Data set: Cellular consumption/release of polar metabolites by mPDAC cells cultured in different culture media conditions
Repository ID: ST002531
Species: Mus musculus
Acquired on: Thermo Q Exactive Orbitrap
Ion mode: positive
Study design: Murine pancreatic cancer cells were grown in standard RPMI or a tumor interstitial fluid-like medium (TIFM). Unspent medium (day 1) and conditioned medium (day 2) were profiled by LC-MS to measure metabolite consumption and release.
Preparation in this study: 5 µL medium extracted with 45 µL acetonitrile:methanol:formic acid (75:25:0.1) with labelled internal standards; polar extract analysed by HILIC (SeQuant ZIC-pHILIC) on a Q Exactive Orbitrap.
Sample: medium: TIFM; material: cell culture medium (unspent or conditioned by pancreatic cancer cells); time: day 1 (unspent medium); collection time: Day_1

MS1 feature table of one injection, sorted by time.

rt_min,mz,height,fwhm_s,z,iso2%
8.14,198.113,8.7e4,14,-,-
8.16,322.168,6.1e5,9,-,-
8.16,556.234,5.4e5,13,-,-
8.16,443.169,4.2e5,12,-,-
8.16,448.124,4.1e5,14,-,-
8.16,343.147,4.1e5,11,-,-
8.16,675.288,3.5e5,7,-,-
8.16,305.154,3.3e5,9,-,-
8.16,182.089,2.6e5,8,-,-
8.16,674.290,2.5e5,7,-,-
8.16,274.275,2.2e5,89,-,-
8.16,338.191,2.1e5,5,-,-
8.16,181.109,2.1e5,8,-,-
8.16,180.082,2.0e5,9,-,-
8.16,603.162,2.0e5,8,-,-
8.16,163.098,1.9e5,11,-,-
8.16,508.223,1.7e5,8,-,-
8.16,526.192,1.5e5,6,-,-
8.16,123.056,1.4e5,14,-,-
8.16,302.148,1.2e5,13,-,-
8.16,188.071,1.1e5,14,-,-
8.16,86.285,9.0e4,7,-,-
8.16,118.065,7.9e4,8,-,-
8.16,80.392,7.4e4,7,-,-
8.18,139.098,9.7e5,13,-,-
8.18,444.165,6.9e5,15,-,-
8.18,122.072,6.7e5,13,-,-
8.18,140.082,5.1e5,13,-,-
8.18,426.228,3.9e5,15,-,-
8.18,505.262,3.7e5,9,-,-
8.18,503.243,3.0e5,8,-,-
8.18,182.072,2.9e5,9,-,-
8.18,360.124,2.9e5,11,-,-
8.18,212.085,2.3e5,14,-,-
8.18,366.187,2.1e5,12,-,-
8.18,212.105,2.0e5,11,-,-
8.18,337.148,1.8e5,8,-,-
8.18,201.087,1.6e5,27,-,-
8.18,230.167,1.5e5,5,-,-
8.18,227.133,1.4e5,9,-,-
8.18,159.464,1.4e5,5,-,-
8.18,532.200,1.4e5,6,-,-
8.18,322.160,1.4e5,11,-,-
8.18,366.132,1.2e5,9,-,-
8.18,98.071,1.0e5,9,-,-
8.18,278.090,8.2e4,11,-,-
8.20,179.072,9.9e5,15,-,-
8.20,278.097,4.5e5,24,-,-
8.20,337.160,3.7e5,12,-,-
8.20,170.093,3.2e5,18,-,-
8.20,104.073,2.6e5,8,-,-
8.20,666.306,2.5e5,7,-,-
8.20,250.052,2.5e5,15,-,-
8.20,271.142,2.2e5,16,-,-
8.20,150.059,2.1e5,13,-,-
8.20,183.079,1.7e5,13,-,-
8.20,246.134,1.2e5,9,-,-
8.20,425.231,9.4e4,8,-,-
8.20,177.116,9.2e4,12,-,-
8.20,164.071,8.7e4,9,-,-
8.20,196.049,7.7e4,7,-,-
8.22,191.112,1.0e6,18,-,-
8.22,147.044,8.0e5,14,1,-
8.22,449.120,7.3e5,16,-,-
8.22,123.044,6.0e5,15,-,-
8.22,423.124,3.0e5,14,-,-
8.22,193.095,2.5e5,19,-,-
8.22,206.082,1.7e5,9,-,-
8.22,262.067,1.6e5,15,-,-
8.22,692.167,1.6e5,7,-,-
8.22,613.193,1.6e5,12,-,-
8.22,555.237,1.5e5,9,-,-
8.22,137.060,1.2e5,8,-,-
8.22,335.028,1.2e5,6,-,-
8.22,173.117,1.0e5,11,-,-
8.22,188.452,8.2e4,5,-,-
8.22,94.053,6.7e4,7,-,-
8.24,223.108,7.3e5,14,1,-
8.24,362.026,4.5e5,24,-,-
8.24,214.100,2.8e5,25,-,-
8.24,393.170,2.7e5,11,-,-
8.24,119.050,2.5e5,13,-,-
8.24,164.101,2.4e5,18,-,-
8.24,443.142,1.2e5,5,-,-
8.24,84.064,9.5e4,7,-,-
8.24,184.109,9.4e4,11,-,-
8.24,399.149,9.1e4,11,-,-
8.26,283.053,4.7e5,20,-,-
8.26,280.093,1.4e5,13,-,-
8.26,285.049,1.3e5,15,-,-
8.26,330.179,1.0e5,7,-,-
8.26,286.046,7.5e4,7,-,-
8.26,252.145,6.0e4,5,-,-
8.28,258.052,3.1e5,19,-,-
8.28,216.067,2.4e5,14,-,-
8.28,275.104,2.1e5,16,-,-
8.28,212.087,1.9e5,7,-,-
8.28,495.137,1.2e5,9,-,-
8.28,176.092,1.1e5,11,-,-
8.28,146.082,8.8e4,8,-,-
